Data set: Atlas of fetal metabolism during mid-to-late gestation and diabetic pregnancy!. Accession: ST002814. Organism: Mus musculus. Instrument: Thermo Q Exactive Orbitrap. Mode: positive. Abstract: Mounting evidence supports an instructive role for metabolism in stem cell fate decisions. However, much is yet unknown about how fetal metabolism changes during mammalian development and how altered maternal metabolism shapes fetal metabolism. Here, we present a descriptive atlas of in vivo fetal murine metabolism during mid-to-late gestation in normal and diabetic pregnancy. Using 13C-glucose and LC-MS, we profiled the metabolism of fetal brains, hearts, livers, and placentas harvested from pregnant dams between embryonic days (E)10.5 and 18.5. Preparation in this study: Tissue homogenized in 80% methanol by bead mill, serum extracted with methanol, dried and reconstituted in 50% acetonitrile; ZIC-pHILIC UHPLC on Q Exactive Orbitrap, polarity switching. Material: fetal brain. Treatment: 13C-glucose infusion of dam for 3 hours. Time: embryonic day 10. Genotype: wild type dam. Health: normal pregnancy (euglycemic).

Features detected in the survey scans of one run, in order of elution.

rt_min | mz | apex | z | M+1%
16.01 | 340.0405 | 1.1e4 | - | -
16.01 | 328.9093 | 9.4e3 | - | -
16.01 | 310.9118 | 8.9e3 | - | -
16.01 | 248.9118 | 8.7e3 | - | -
16.01 | 284.9196 | 8.4e3 | - | -
16.01 | 81.0176 | 7.4e3 | - | -
16.01 | 528.8282 | 6.9e3 | - | -
16.01 | 188.0270 | 4.7e3 | - | -
16.08 | 212.1748 | 3.8e4 | - | -
16.08 | 226.9040 | 3.3e4 | - | -
16.08 | 358.8792 | 3.2e4 | - | -
16.08 | 308.8851 | 2.7e4 | - | -
16.08 | 398.8719 | 2.5e4 | - | -
16.08 | 266.8964 | 2.0e4 | - | -
16.08 | 374.8565 | 1.9e4 | - | -
16.08 | 334.8732 | 9.9e3 | - | -
16.08 | 163.0292 | 8.3e3 | - | -
16.08 | 270.8935 | 8.2e3 | - | -
16.08 | 402.0148 | 7.9e3 | - | -
16.08 | 424.0225 | 6.2e3 | - | -
16.08 | 207.1241 | 5.0e3 | - | -
16.13 | 79.0218 | 1.3e5 | - | -
16.13 | 144.0654 | 1.4e4 | - | -
16.13 | 414.8490 | 1.3e4 | - | -
16.13 | 145.0187 | 9.9e3 | - | -
16.13 | 440.8761 | 7.9e3 | - | -
16.19 | 137.1324 | 1.2e4 | - | -
16.19 | 121.0190 | 6.1e3 | - | -
16.25 | 142.0054 | 2.9e4 | - | -
16.36 | 130.9575 | 2.1e5 | - | -
16.36 | 128.9679 | 1.4e5 | - | -
16.42 | 169.0057 | 2.1e5 | - | -
16.42 | 168.9208 | 1.7e5 | - | -
16.42 | 484.8944 | 8.2e4 | - | -
16.42 | 228.9509 | 3.5e4 | - | -
16.42 | 434.3332 | 2.4e4 | - | -
16.47 | 128.9329 | 1.6e5 | - | -
16.47 | 146.1650 | 8.3e4 | - | -
16.47 | 206.9430 | 5.2e4 | - | -
16.47 | 180.9637 | 4.3e4 | - | -
16.47 | 250.9330 | 4.0e4 | - | -
16.52 | 234.9294 | 1.4e5 | - | -
16.52 | 664.3478 | 1.4e5 | 2 | 75
16.52 | 212.0324 | 1.3e5 | - | -
16.52 | 190.9537 | 1.3e5 | - | -
16.52 | 623.8271 | 1.3e5 | - | -
16.52 | 256.0584 | 1.2e5 | - | -
16.52 | 168.9359 | 1.1e5 | - | -
16.52 | 168.9156 | 9.1e4 | - | -
16.52 | 209.9722 | 8.2e4 | - | -
16.52 | 591.3569 | 7.2e4 | 2 | 114
16.52 | 927.2856 | 6.6e4 | - | -
16.52 | 790.3209 | 6.3e4 | 2 | 75
16.52 | 318.9632 | 6.0e4 | - | -
16.52 | 168.9334 | 5.8e4 | - | -
16.52 | 268.8931 | 5.6e4 | - | -
16.52 | 86.5359 | 5.4e4 | - | -
16.52 | 568.8734 | 5.3e4 | - | -
16.52 | 791.7916 | 5.0e4 | - | -
16.52 | 234.9652 | 5.0e4 | - | -
16.52 | 466.8550 | 4.8e4 | - | -
16.52 | 106.9732 | 4.5e4 | - | -
16.52 | 296.0510 | 4.2e4 | - | -
16.52 | 72.7580 | 4.1e4 | - | -
16.52 | 169.9796 | 4.0e4 | - | -
16.52 | 274.9863 | 4.0e4 | - | -
16.52 | 875.7741 | 3.8e4 | - | -
16.52 | 698.7641 | 3.1e4 | - | -
16.52 | 718.8022 | 2.9e4 | - | -
16.58 | 517.8640 | 2.3e5 | - | -
16.58 | 853.7934 | 2.2e5 | 1 | 17
16.58 | 926.7841 | 2.0e5 | - | -
16.58 | 831.8112 | 1.9e5 | - | -
16.58 | 506.8731 | 1.7e5 | - | -
16.58 | 782.7741 | 1.6e5 | - | -
16.58 | 717.3304 | 1.5e5 | - | -
16.58 | 528.8553 | 1.4e5 | - | -
16.58 | 70.3158 | 1.4e5 | - | -
16.58 | 612.8380 | 1.4e5 | - | -
16.58 | 720.7734 | 1.3e5 | - | -
16.58 | 873.8016 | 1.3e5 | - | -
16.58 | 990.7567 | 1.2e5 | - | -
16.58 | 622.3570 | 1.2e5 | 2 | 64
16.58 | 633.3479 | 1.2e5 | - | -
16.58 | 592.8007 | 1.2e5 | - | -
16.58 | 706.3393 | 1.1e5 | 2 | 76
16.58 | 780.8003 | 1.1e5 | - | -
16.58 | 79.6471 | 1.1e5 | - | -
16.58 | 801.3127 | 1.1e5 | - | -
16.58 | 759.3200 | 1.1e5 | - | -
16.58 | 581.8364 | 1.0e5 | - | -
16.58 | 497.8548 | 1.0e5 | - | -
16.58 | 580.3653 | 9.8e4 | 2 | 52
16.58 | 979.7661 | 9.8e4 | - | -
16.58 | 843.3041 | 9.6e4 | 2 | 64
16.58 | 915.7931 | 9.6e4 | - | -
16.58 | 539.8458 | 9.5e4 | - | -
16.58 | 549.3656 | 9.4e4 | - | -
16.58 | 928.7567 | 9.3e4 | - | -
16.58 | 77.2046 | 9.2e4 | - | -
16.58 | 707.8096 | 8.7e4 | - | -
16.58 | 413.8725 | 8.2e4 | - | -
16.58 | 864.7815 | 8.1e4 | - | -
16.58 | 686.3300 | 7.9e4 | 2 | 66
16.58 | 665.8186 | 7.9e4 | - | -
16.58 | 748.3302 | 7.8e4 | 2 | 69
16.58 | 91.2860 | 7.7e4 | - | -
16.58 | 885.2940 | 7.6e4 | 2 | 147
16.58 | 379.9158 | 7.3e4 | - | -
16.58 | 728.3209 | 6.8e4 | - | -
16.58 | 251.9439 | 6.7e4 | - | -
16.58 | 444.8726 | 6.7e4 | - | -
16.58 | 969.2759 | 6.1e4 | 2 | 144
16.58 | 495.8823 | 5.5e4 | - | -
16.58 | 832.3124 | 5.4e4 | - | -
16.58 | 938.2752 | 5.3e4 | - | -
16.58 | 354.8946 | 5.1e4 | - | -
16.58 | 980.2652 | 4.8e4 | - | -
16.58 | 525.8984 | 4.4e4 | - | -
16.58 | 833.7838 | 4.4e4 | - | -
16.58 | 98.3094 | 4.2e4 | - | -
16.58 | 84.9635 | 4.1e4 | - | -
16.58 | 378.8783 | 4.1e4 | - | -
16.58 | 959.7564 | 4.1e4 | - | -
16.58 | 107.0009 | 4.0e4 | - | -
16.58 | 74.2287 | 4.0e4 | - | -
16.58 | 749.8013 | 3.9e4 | - | -
16.58 | 538.3755 | 3.9e4 | - | -
16.58 | 74.9814 | 3.6e4 | - | -
16.58 | 634.8224 | 3.5e4 | - | -
16.58 | 75.2005 | 3.5e4 | - | -
16.58 | 236.0725 | 3.2e4 | - | -
16.58 | 82.0268 | 3.0e4 | - | -
16.58 | 82.0894 | 2.9e4 | - | -
16.58 | 292.9202 | 2.8e4 | - | -
16.58 | 79.7241 | 2.6e4 | - | -
16.63 | 168.9518 | 2.2e5 | - | -
16.63 | 760.7922 | 2.2e5 | - | -
16.63 | 128.9601 | 2.2e5 | - | -
16.63 | 811.8019 | 2.1e5 | - | -
16.63 | 314.9018 | 2.0e5 | - | -
16.63 | 128.9730 | 1.9e5 | - | -
16.63 | 128.9437 | 1.7e5 | - | -
16.63 | 696.8190 | 1.6e5 | - | -
16.63 | 895.7833 | 1.5e5 | - | -
16.63 | 317.9153 | 1.4e5 | - | -
16.63 | 234.8764 | 1.4e5 | - | -
16.63 | 937.7764 | 1.2e5 | - | -
16.63 | 475.8732 | 1.2e5 | - | -
16.63 | 675.3386 | 1.1e5 | 2 | 58
16.63 | 274.7880 | 1.1e5 | - | -
16.63 | 186.9564 | 1.1e5 | - | -
16.63 | 658.7726 | 1.0e5 | - | -
16.63 | 104.0086 | 1.0e5 | - | -
16.63 | 296.8618 | 9.7e4 | - | -
16.63 | 168.9750 | 9.7e4 | - | -
16.63 | 318.7464 | 9.7e4 | - | -
16.63 | 844.7741 | 9.5e4 | - | -
16.63 | 398.8843 | 9.2e4 | - | -
16.63 | 804.7556 | 8.3e4 | - | -
16.63 | 171.0989 | 7.9e4 | - | -
16.63 | 296.9704 | 7.8e4 | - | -
16.63 | 274.8592 | 7.8e4 | - | -
16.63 | 127.9695 | 7.8e4 | - | -
16.63 | 88.9783 | 7.4e4 | - | -
16.63 | 957.7835 | 7.3e4 | - | -
16.63 | 318.8799 | 7.3e4 | - | -
16.63 | 770.3122 | 7.0e4 | - | -
16.63 | 380.7002 | 6.8e4 | - | -
16.63 | 296.9319 | 6.7e4 | - | -
16.63 | 854.2944 | 6.5e4 | 2 | 57
16.63 | 140.9713 | 6.2e4 | - | -
16.63 | 318.8376 | 6.1e4 | - | -
16.63 | 644.3389 | 5.5e4 | 2 | 93
16.63 | 455.8638 | 5.5e4 | - | -
16.63 | 145.9799 | 5.2e4 | - | -
16.63 | 950.7387 | 5.1e4 | - | -
16.63 | 212.8525 | 5.1e4 | - | -
16.63 | 273.9516 | 5.0e4 | - | -
16.63 | 812.3036 | 5.0e4 | - | -
16.63 | 358.7358 | 5.0e4 | - | -
16.63 | 274.8143 | 4.9e4 | - | -
16.63 | 381.0935 | 4.8e4 | - | -
16.63 | 275.0552 | 4.8e4 | - | -
16.63 | 166.9746 | 4.6e4 | - | -
16.63 | 212.9025 | 4.1e4 | - | -
16.63 | 464.8460 | 2.9e4 | - | -
16.68 | 128.9344 | 1.9e5 | - | -
16.68 | 168.9398 | 1.7e5 | - | -
16.68 | 128.9639 | 1.5e5 | - | -
16.68 | 234.9582 | 1.4e5 | - | -
16.68 | 128.9619 | 1.3e5 | - | -
16.68 | 234.8203 | 1.3e5 | - | -
16.68 | 693.8146 | 9.2e4 | - | -
16.68 | 296.8652 | 8.9e4 | - | -
16.68 | 296.7797 | 8.3e4 | - | -
16.68 | 234.9075 | 7.3e4 | - | -
16.68 | 168.9617 | 7.2e4 | - | -
16.68 | 168.9303 | 7.1e4 | - | -
16.68 | 274.9610 | 7.1e4 | - | -
